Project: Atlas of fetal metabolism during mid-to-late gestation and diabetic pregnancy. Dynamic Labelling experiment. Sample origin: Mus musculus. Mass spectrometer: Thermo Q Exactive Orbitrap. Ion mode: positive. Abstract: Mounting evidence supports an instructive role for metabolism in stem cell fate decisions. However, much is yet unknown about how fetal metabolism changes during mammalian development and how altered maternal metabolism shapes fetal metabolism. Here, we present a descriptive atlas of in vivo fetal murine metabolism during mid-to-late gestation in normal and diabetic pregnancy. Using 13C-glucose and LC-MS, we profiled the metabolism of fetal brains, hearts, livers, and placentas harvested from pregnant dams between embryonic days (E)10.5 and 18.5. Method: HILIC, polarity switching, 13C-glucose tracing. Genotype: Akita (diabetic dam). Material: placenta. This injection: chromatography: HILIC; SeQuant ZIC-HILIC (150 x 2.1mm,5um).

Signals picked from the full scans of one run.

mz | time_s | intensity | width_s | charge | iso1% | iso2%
122.0599 | 166 | 8.6e3 | 107 | - | - | -
244.9319 | 166 | 8.3e3 | 66 | - | - | -
318.2990 | 169 | 2.9e4 | 21 | - | - | -
124.0390 | 169 | 2.6e4 | 43 | - | - | -
147.0759 | 169 | 1.9e4 | 27 | - | - | -
339.3436 | 169 | 9.4e3 | 114 | - | - | -
117.1021 | 169 | 7.5e3 | 114 | - | - | -
227.1131 | 169 | 6.8e3 | 34 | - | - | -
292.0344 | 169 | 6.7e3 | 40 | - | - | -
89.0712 | 169 | 5.0e3 | 68 | - | - | -
168.0650 | 173 | 4.0e4 | 24 | - | - | -
150.0545 | 173 | 2.6e4 | 24 | - | - | -
250.0924 | 173 | 2.1e4 | 24 | - | - | -
169.0575 | 173 | 8.7e3 | 14 | - | - | -
80.9482 | 173 | 8.6e3 | 46 | - | - | -
292.1565 | 173 | 8.1e3 | 47 | - | - | -
87.0556 | 173 | 6.1e3 | 68 | - | - | -
134.0597 | 176 | 8.1e4 | 13 | - | - | -
88.0219 | 176 | 5.6e4 | 30 | - | - | -
280.1533 | 176 | 2.2e4 | 47 | - | - | -
300.1795 | 176 | 1.5e4 | 53 | - | - | -
254.1013 | 176 | 1.3e4 | 50 | - | - | -
226.0816 | 176 | 1.0e4 | 50 | - | - | -
122.0234 | 176 | 1.0e4 | 20 | - | - | -
220.1270 | 176 | 1.0e4 | 23 | - | - | -
242.1119 | 176 | 7.9e3 | 34 | - | - | -
140.0338 | 176 | 7.1e3 | 17 | - | - | -
208.0963 | 176 | 6.8e3 | 44 | - | - | -
140.0814 | 176 | 5.3e3 | 17 | - | - | -
182.0807 | 176 | 5.1e3 | 20 | - | - | -
290.1588 | 176 | 4.6e3 | 16 | - | - | -
89.1076 | 176 | 4.6e3 | 49 | - | - | -
136.1118 | 176 | 4.2e3 | 52 | - | - | -
132.0652 | 180 | 5.2e4 | 48 | - | - | -
95.0606 | 180 | 4.5e4 | 68 | - | - | -
171.0759 | 180 | 4.4e4 | 40 | - | - | -
254.1164 | 180 | 2.6e4 | 27 | 1 | 22 | -
248.1273 | 180 | 2.0e4 | 30 | - | - | -
264.0809 | 180 | 1.5e4 | 59 | - | - | -
290.1950 | 180 | 1.2e4 | 37 | - | - | -
85.0278 | 180 | 1.1e4 | 49 | - | - | -
214.0637 | 180 | 9.9e3 | 49 | - | - | -
205.1178 | 180 | 9.9e3 | 46 | - | - | -
176.0913 | 180 | 9.2e3 | 30 | - | - | -
346.2208 | 180 | 9.0e3 | 52 | - | - | -
116.0342 | 180 | 8.9e3 | 56 | - | - | -
178.0528 | 180 | 7.6e3 | 50 | - | - | -
245.1171 | 180 | 7.3e3 | 53 | - | - | -
220.1030 | 180 | 6.9e3 | 23 | - | - | -
174.0215 | 180 | 6.3e3 | 17 | - | - | -
238.1064 | 180 | 6.1e3 | 40 | - | - | -
114.1277 | 180 | 6.1e3 | 49 | - | - | -
227.1998 | 180 | 5.7e3 | 30 | - | - | -
138.0910 | 180 | 5.0e3 | 20 | - | - | -
182.0478 | 180 | 4.9e3 | 26 | - | - | -
286.1019 | 180 | 4.7e3 | 16 | - | - | -
208.1326 | 180 | 4.6e3 | 24 | - | - | -
143.0392 | 180 | 4.6e3 | 43 | - | - | -
184.1327 | 180 | 4.2e3 | 33 | - | - | -
234.1603 | 183 | 8.9e4 | 39 | 1 | 10 | -
244.1535 | 183 | 7.6e4 | 40 | 1 | 15 | -
90.0553 | 183 | 6.2e4 | 26 | - | - | -
258.0729 | 183 | 5.5e4 | 26 | 1 | 15 | -
184.0963 | 183 | 5.3e4 | 37 | 1 | 12 | -
246.1135 | 183 | 3.1e4 | 30 | - | - | -
206.1170 | 183 | 3.1e4 | 26 | - | - | -
154.0606 | 183 | 2.2e4 | 26 | - | - | -
215.0478 | 183 | 2.0e4 | 39 | - | - | -
182.0556 | 183 | 2.0e4 | 37 | - | - | -
324.0901 | 183 | 1.9e4 | 33 | - | - | -
192.0861 | 183 | 1.8e4 | 39 | - | - | -
109.0318 | 183 | 1.7e4 | 20 | - | - | -
174.0756 | 183 | 1.2e4 | 68 | - | - | -
221.1151 | 183 | 9.5e3 | 30 | - | - | -
227.1017 | 183 | 7.7e3 | 65 | - | - | -
156.0651 | 183 | 7.3e3 | 52 | - | - | -
179.0632 | 183 | 5.1e3 | 85 | - | - | -
245.0944 | 183 | 4.1e3 | 33 | - | - | -
220.1084 | 186 | 1.6e4 | 20 | - | - | -
283.1025 | 186 | 1.3e4 | 32 | - | - | -
206.0475 | 186 | 1.2e4 | 39 | - | - | -
305.0844 | 186 | 1.1e4 | 30 | - | - | -
220.1815 | 186 | 4.9e3 | 58 | - | - | -
188.0371 | 189 | 2.0e4 | 35 | - | - | -
113.0709 | 189 | 1.6e4 | 23 | - | - | -
321.0583 | 189 | 1.6e4 | 29 | - | - | -
162.9973 | 189 | 1.2e4 | 19 | - | - | -
204.0861 | 189 | 9.1e3 | 26 | - | - | -
180.0875 | 189 | 8.3e3 | 32 | - | - | -
126.0217 | 189 | 7.1e3 | 26 | - | - | -
308.8490 | 189 | 6.1e3 | 40 | - | - | -
178.0892 | 189 | 6.0e3 | 26 | - | - | -
136.0866 | 189 | 6.0e3 | 46 | - | - | -
324.0579 | 189 | 6.0e3 | 16 | - | - | -
143.0699 | 189 | 4.9e3 | 32 | - | - | -
420.3168 | 189 | 3.8e3 | 41 | - | - | -
319.1639 | 193 | 2.6e4 | 35 | - | - | -
239.1017 | 193 | 2.1e4 | 26 | - | - | -
288.1793 | 193 | 1.8e4 | 40 | - | - | -
146.0808 | 193 | 1.4e4 | 49 | - | - | -
